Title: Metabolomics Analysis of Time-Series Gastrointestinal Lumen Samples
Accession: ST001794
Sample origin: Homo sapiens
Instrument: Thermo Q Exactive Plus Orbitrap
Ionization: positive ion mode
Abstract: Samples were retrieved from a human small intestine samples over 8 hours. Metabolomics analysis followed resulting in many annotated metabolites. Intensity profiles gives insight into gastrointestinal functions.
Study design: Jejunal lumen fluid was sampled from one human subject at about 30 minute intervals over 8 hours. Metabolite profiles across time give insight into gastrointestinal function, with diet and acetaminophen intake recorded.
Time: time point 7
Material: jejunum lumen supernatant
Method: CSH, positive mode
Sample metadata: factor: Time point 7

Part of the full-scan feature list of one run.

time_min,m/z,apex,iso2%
5.86,173.0792,1.4e5,-
5.87,547.3477,3.4e5,-
5.87,200.1927,1.7e5,-
5.87,232.1151,1.1e5,-
5.88,603.3143,2.5e5,-
5.88,288.9232,5.9e5,-
5.88,362.9277,5.5e5,-
5.88,214.0748,5.4e5,-
5.88,294.9401,2.3e5,-
5.88,977.6186,1.9e5,-
5.88,466.8871,1.8e5,-
5.88,942.7123,1.8e5,-
5.88,336.2522,1.7e5,-
5.88,196.1621,1.5e5,-
5.88,346.8823,1.4e5,-
5.88,748.5460,1.2e5,-
5.88,239.1497,9.5e4,-
5.89,135.1021,6.4e5,-
5.89,300.1459,4.4e5,-
5.89,936.7524,1.5e5,-
5.89,598.8501,1.3e5,-
5.89,498.9031,1.1e5,-
5.89,964.7859,1.1e5,-
5.89,354.8960,1.0e5,-
5.89,164.1370,1.0e5,-
5.90,278.8945,1.7e5,-
5.91,214.0308,5.8e5,-
5.91,941.7089,2.2e5,-
5.91,213.2284,1.8e5,-
5.91,214.9581,1.7e5,-
5.91,320.2574,3.3e5,-
5.91,252.0467,1.5e5,-
5.91,969.7407,1.5e5,-
5.91,478.8458,1.2e5,-
5.91,227.9562,9.4e4,-
5.92,352.8991,2.9e5,-
5.92,304.2624,1.1e5,-
5.93,774.6040,2.3e5,-
5.93,196.1810,1.6e5,-
5.93,297.2914,1.4e5,-
5.94,812.6207,3.5e5,-
5.94,602.5198,2.9e5,-
5.94,515.4152,2.8e5,-
5.94,158.9647,2.8e5,-
5.94,668.6217,2.7e5,-
5.94,553.3713,2.5e5,-
5.94,318.2418,2.3e5,-
5.94,608.8790,2.2e5,-
5.94,616.5359,2.1e5,-
5.94,239.2257,1.8e5,-
5.94,215.1059,1.2e5,-
5.94,556.8627,9.5e4,-
5.95,559.5197,3.2e5,-
5.95,540.5373,3.1e5,-
5.95,562.5195,2.9e5,-
5.95,540.8917,2.4e5,-
5.95,582.5956,2.3e5,-
5.95,721.5629,2.1e5,-
5.95,638.6585,2.0e5,-
5.95,217.1057,1.9e5,-
5.95,624.6430,1.8e5,-
5.95,927.6758,1.2e5,-
5.95,138.0919,1.1e5,-
5.95,227.2075,1.0e5,-
5.95,142.1596,1.0e5,-
5.95,214.1062,3.8e5,-
5.95,720.5931,1.3e5,-
5.95,214.0647,1.2e5,-
5.95,218.1525,1.1e5,-
5.96,153.1392,1.9e5,-
5.96,315.2113,1.7e5,-
5.96,214.1395,1.0e5,-
5.97,225.1969,1.8e5,-
5.97,159.0272,1.2e5,-
5.97,140.9975,1.0e5,-
5.97,199.1814,9.6e4,-
5.98,216.9235,5.0e5,-
5.98,803.5468,2.7e5,-
5.98,258.0986,1.8e5,-
5.98,258.1508,1.5e5,-
5.98,414.8697,1.3e5,-
5.98,626.3507,1.0e5,-
5.98,211.1945,1.4e5,-
5.98,410.8575,1.0e5,-
5.98,462.8751,9.4e4,-
5.99,430.9153,5.9e5,-
5.99,237.0773,1.2e5,-
5.99,530.8628,1.2e5,-
6.00,142.0044,3.7e5,-
6.00,488.8743,1.9e5,-
6.00,398.8993,1.3e5,-
6.00,158.0353,1.3e5,-
6.01,214.1095,2.5e5,-
6.01,1075.7174,5.8e5,-
6.02,746.6084,1.7e5,-
6.03,688.4482,2.5e5,-
6.04,1327.9123,6.2e5,-
6.04,821.4139,4.3e5,-
6.04,1238.9733,4.0e5,-
6.04,187.8929,3.8e5,-
6.04,177.3806,1.7e5,-
6.05,191.3915,6.1e5,-
6.05,177.1252,6.1e5,-
6.05,304.1805,6.0e5,-
6.05,233.0372,5.8e5,-
6.05,168.0575,3.9e5,-
6.05,639.6412,3.3e5,-
6.05,170.3727,3.2e5,-
6.05,764.1940,1.4e5,-
6.05,191.6429,1.1e5,-
6.05,1214.9867,6.5e5,33
6.05,166.1162,6.0e5,-
6.05,663.7748,5.1e5,-
6.05,170.3683,5.1e5,-
6.05,153.0704,4.6e5,-
6.05,723.5113,4.1e5,-
6.05,177.1300,3.9e5,-
6.05,191.3968,3.5e5,-
6.05,177.3762,3.1e5,-
6.05,152.3266,1.9e5,-
6.05,152.4380,1.9e5,-
6.05,149.4350,1.9e5,-
6.05,166.3630,1.9e5,-
6.05,1369.9387,1.6e5,-
6.05,752.5275,1.6e5,-
6.05,680.1680,1.4e5,-
6.06,149.2117,5.5e5,-
6.06,187.8877,5.3e5,-
6.06,149.3232,4.9e5,-
6.06,1398.9930,4.0e5,-
6.06,680.1563,1.7e5,-
6.06,1356.9494,1.6e5,-
6.06,149.7626,1.5e5,-
6.06,335.7276,1.2e5,-
6.07,754.5745,4.8e5,-
6.07,792.6094,4.4e5,-
6.07,328.0827,3.5e5,-
6.07,215.0261,1.6e5,-
6.07,680.8167,1.4e5,-
6.07,653.6580,1.6e5,-
6.07,822.4190,1.5e5,-
6.08,214.1448,4.7e5,-
6.08,663.7568,2.2e5,-
6.08,149.8742,1.1e5,-
6.09,1363.8600,4.1e5,-
6.09,1351.9016,3.4e5,-
6.09,889.4014,2.7e5,-
6.11,1075.7168,6.2e5,27
6.11,688.4479,2.9e5,-
6.11,144.1752,2.7e5,-
6.12,159.0271,1.7e5,-
6.13,142.0043,3.8e5,-
6.14,424.8983,1.8e5,-
6.14,722.5120,1.1e5,-
6.14,422.8836,1.1e5,-
6.15,598.8503,1.3e5,-
6.15,239.1497,1.1e5,-
6.15,521.4779,1.0e5,-
6.15,602.8624,9.6e4,-
6.16,472.9038,2.9e5,-
6.16,410.8578,1.1e5,-
6.16,196.1799,1.5e5,-
6.16,258.1508,1.5e5,-
6.16,466.8869,1.5e5,-
6.16,130.1619,1.0e5,-
6.17,488.8743,2.0e5,-
6.17,520.4747,2.0e5,-
6.17,534.8746,1.5e5,-
6.17,548.5060,1.3e5,-
6.17,530.8627,1.2e5,-
6.17,354.8959,1.0e5,-
6.18,214.1480,6.4e5,-
6.18,420.8866,3.2e5,-
6.18,759.6404,3.2e5,-
6.18,180.1602,1.3e5,-
6.18,196.2199,1.1e5,-
6.19,214.0304,5.4e5,-
6.19,214.1062,4.6e5,-
6.19,237.0774,1.0e5,-
6.20,762.6035,2.9e5,15
6.20,173.0792,1.5e5,-
6.21,196.1809,1.9e5,-
6.21,198.1967,1.7e5,-
6.21,196.1621,1.5e5,-
6.21,556.8627,1.0e5,-
6.22,259.1484,4.7e5,-
6.22,804.5500,2.3e5,-
6.22,160.0151,1.1e5,-
6.22,140.9977,1.0e5,-
6.23,214.1450,4.7e5,-
6.23,540.8917,2.6e5,-
6.23,608.8790,2.1e5,-
6.23,214.9579,1.5e5,-
6.23,414.8700,1.4e5,-
6.23,124.0874,9.7e4,-
6.23,606.5459,1.1e5,-
6.24,498.9031,1.3e5,-
6.24,416.3748,9.7e4,-
6.25,785.6553,1.2e5,-
6.25,196.1193,1.1e5,-
